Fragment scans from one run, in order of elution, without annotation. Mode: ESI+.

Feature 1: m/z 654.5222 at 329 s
224.230 ... 0.76
228.231 ... 1.28
236.238 ... 16.41
254.256 ... 0.81
264.258 ... 3.23
264.273 ... 3.94
264.294 ... 0.83
264.308 ... 0.55
311.286 ... 1.20
339.288 ... 1.87
339.305 ... 0.94
341.318 ... 0.94
462.463 ... 0.73
474.470 ... 5.17
476.484 ... 1.85
492.470 ... 1.13
492.487 ... 1.13
525.179 ... 3.49
581.236 ... 7.62
581.266 ... 1.84
637.302 ... 21.88
654.529 ... 100.00

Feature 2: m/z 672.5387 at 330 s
224.236 ... 2.20
236.237 ... 24.57
254.247 ... 2.92
264.269 ... 11.33
462.467 ... 2.71
474.467 ... 12.38
476.477 ... 2.06
492.474 ... 48.78
510.486 ... 8.15
654.526 ... 100.00
672.536 ... 52.54

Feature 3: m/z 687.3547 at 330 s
149.019 ... 8.64
167.032 ... 5.49
184.074 ... 6.40
205.088 ... 7.43
279.151 ... 4.67
280.170 ... 3.55
285.236 ... 3.19
311.261 ... 3.33
312.262 ... 5.00
391.272 ... 14.80
391.302 ... 2.80
392.274 ... 7.81
392.296 ... 11.48
545.444 ... 16.37
546.458 ... 100.00

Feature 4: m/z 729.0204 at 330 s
124.999 ... 3.05
184.072 ... 100.00
185.076 ... 4.04
476.314 ... 5.59
587.499 ... 3.32
669.427 ... 2.36
704.511 ... 9.17
705.527 ... 7.68
726.501 ... 13.11
727.508 ... 10.89
729.016 ... 23.78

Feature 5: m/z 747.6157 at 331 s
184.073 ... 39.99
301.144 ... 2.34
469.329 ... 3.42
575.502 ... 22.57
588.505 ... 5.14
606.505 ... 3.35
689.553 ... 100.00
729.577 ... 2.26
730.534 ... 4.39
731.544 ... 5.10
742.547 ... 2.85

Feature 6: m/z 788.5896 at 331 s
184.073 ... 15.00
730.537 ... 100.00
788.588 ... 30.22

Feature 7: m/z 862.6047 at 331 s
184.073 ... 10.64
804.555 ... 100.00
862.604 ... 24.06

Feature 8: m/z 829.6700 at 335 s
184.073 ... 39.23
185.076 ... 3.24
339.288 ... 10.42
340.291 ... 10.78
375.285 ... 7.52
376.293 ... 8.94
476.317 ... 3.96
477.323 ... 3.13
548.474 ... 3.00
574.272 ... 2.33
575.286 ... 3.14
644.511 ... 1.84
710.416 ... 2.10
769.483 ... 9.23
776.530 ... 4.38
794.538 ... 5.13
811.599 ... 34.90
811.688 ... 3.61
812.554 ... 11.98
829.675 ... 100.00

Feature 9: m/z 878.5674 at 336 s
184.073 ... 7.20
377.307 ... 2.80
518.490 ... 1.86
536.501 ... 4.98
601.516 ... 85.99
860.607 ... 9.05
861.547 ... 16.55
878.567 ... 100.00

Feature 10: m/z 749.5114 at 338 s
184.074 ... 32.86
185.076 ... 5.06
313.272 ... 49.85
327.292 ... 3.85
339.288 ... 46.24
340.293 ... 3.58
476.310 ... 24.64
547.461 ... 3.11
563.500 ... 18.10
564.506 ... 100.00
566.486 ... 4.67
577.527 ... 5.11
622.397 ... 4.74
690.458 ... 3.55
690.492 ... 5.75
691.548 ... 3.44
691.579 ... 4.95
709.402 ... 4.03
713.516 ... 4.15
731.517 ... 6.36
731.539 ... 7.35
747.157 ... 3.69

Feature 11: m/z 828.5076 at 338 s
184.073 ... 62.50
185.078 ... 5.21
327.289 ... 2.95
339.289 ... 100.00
375.289 ... 85.40
476.311 ... 7.14
547.482 ... 5.34
574.288 ... 4.86
639.532 ... 4.67
643.542 ... 2.27
645.480 ... 5.29
730.546 ... 2.62
768.478 ... 11.18
769.463 ... 2.79
793.530 ... 14.38
810.600 ... 46.29
811.547 ... 48.34
828.514 ... 77.88

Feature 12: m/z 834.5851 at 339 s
184.073 ... 8.47
339.289 ... 1.08
563.363 ... 2.33
569.450 ... 1.54
576.362 ... 0.97
647.442 ... 1.70
649.519 ... 23.23
675.462 ... 1.04
675.498 ... 1.27
676.452 ... 1.58
692.456 ... 0.67
693.441 ... 2.27
702.462 ... 0.94
703.485 ... 1.11
704.482 ... 1.75
720.468 ... 0.93
733.561 ... 0.66
752.518 ... 15.34
776.577 ... 0.93
817.573 ... 0.89
831.890 ... 1.25
834.577 ... 100.00

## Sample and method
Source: Homo sapiens
Run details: method: positive mode QTOF; treatment: BSA-oleic acid; medium: delipidated serum DMEM; genotype: LOC antisense knockdown; time: 24 hours; dose: 200 uM; material: cells; strain: HuH-7_Lok
Title: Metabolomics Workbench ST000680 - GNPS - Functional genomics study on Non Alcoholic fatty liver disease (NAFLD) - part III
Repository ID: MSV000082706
